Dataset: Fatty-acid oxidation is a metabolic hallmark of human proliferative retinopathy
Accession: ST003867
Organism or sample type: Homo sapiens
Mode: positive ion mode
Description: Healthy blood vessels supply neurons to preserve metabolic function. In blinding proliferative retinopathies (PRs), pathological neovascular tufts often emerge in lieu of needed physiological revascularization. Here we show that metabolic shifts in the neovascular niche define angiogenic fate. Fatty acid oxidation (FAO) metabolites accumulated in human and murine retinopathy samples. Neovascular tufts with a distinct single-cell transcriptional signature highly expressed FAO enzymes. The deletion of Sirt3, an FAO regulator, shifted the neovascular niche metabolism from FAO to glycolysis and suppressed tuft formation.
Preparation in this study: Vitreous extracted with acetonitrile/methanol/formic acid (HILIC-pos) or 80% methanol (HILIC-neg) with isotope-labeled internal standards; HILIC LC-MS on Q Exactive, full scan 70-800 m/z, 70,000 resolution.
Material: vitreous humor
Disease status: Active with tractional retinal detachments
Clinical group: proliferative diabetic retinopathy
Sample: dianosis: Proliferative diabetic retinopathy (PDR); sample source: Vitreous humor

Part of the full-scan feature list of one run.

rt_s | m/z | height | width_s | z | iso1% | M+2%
504 | 373.118 | 1.8e5 | 5 | - | - | -
504 | 482.205 | 1.4e5 | 3 | - | - | -
504 | 198.085 | 1.9e6 | 4 | 1 | 6 | -
504 | 220.067 | 7.7e5 | 5 | 1 | 5 | -
504 | 190.118 | 6.2e5 | 5 | 1 | 5 | -
504 | 171.036 | 3.4e5 | 6 | - | - | -
504 | 113.071 | 2.6e5 | 4 | - | - | -
504 | 214.059 | 1.9e5 | 4 | - | - | -
504 | 249.173 | 1.9e5 | 12 | - | - | -
505 | 286.128 | 1.1e6 | 4 | 1 | 20 | -
505 | 173.092 | 1.8e5 | 5 | - | - | -
505 | 236.041 | 1.4e5 | 4 | - | - | -
506 | 240.102 | 5.8e5 | 5 | 1 | 15 | -
506 | 291.166 | 3.0e5 | 3 | - | - | -
506 | 313.148 | 3.5e5 | 3 | - | - | -
506 | 132.102 | 2.7e5 | 8 | - | - | -
507 | 240.120 | 1.4e5 | 4 | - | - | -
508 | 139.988 | 1.8e6 | 5 | - | - | -
508 | 189.123 | 4.7e5 | 5 | - | - | -
508 | 159.065 | 2.6e5 | 4 | - | - | -
508 | 107.070 | 2.0e5 | 93 | - | - | -
508 | 90.977 | 1.5e5 | 12 | - | - | -
508 | 205.086 | 1.4e5 | 22 | - | - | -
509 | 247.092 | 1.4e6 | 4 | 1 | 10 | -
509 | 288.144 | 2.3e5 | 6 | - | - | -
509 | 186.981 | 1.6e6 | 5 | - | - | -
509 | 175.108 | 7.9e5 | 4 | - | - | -
509 | 162.101 | 4.0e5 | 4 | - | - | -
509 | 357.142 | 2.3e5 | 4 | - | - | -
510 | 143.959 | 1.8e6 | 5 | - | - | -
510 | 114.091 | 8.2e5 | 83 | - | - | -
510 | 228.196 | 2.4e5 | 55 | 1 | 9 | -
510 | 306.895 | 1.6e5 | 10 | - | - | -
510 | 88.076 | 2.2e5 | 33 | - | - | -
510 | 160.128 | 2.0e5 | 4 | - | - | -
510 | 536.165 | 1.4e5 | 94 | 1 | 39 | -
511 | 160.136 | 2.4e5 | 4 | - | - | -
511 | 141.983 | 1.0e6 | 5 | - | - | -
511 | 111.020 | 4.6e5 | 5 | - | - | -
512 | 160.137 | 3.6e5 | 3 | - | - | -
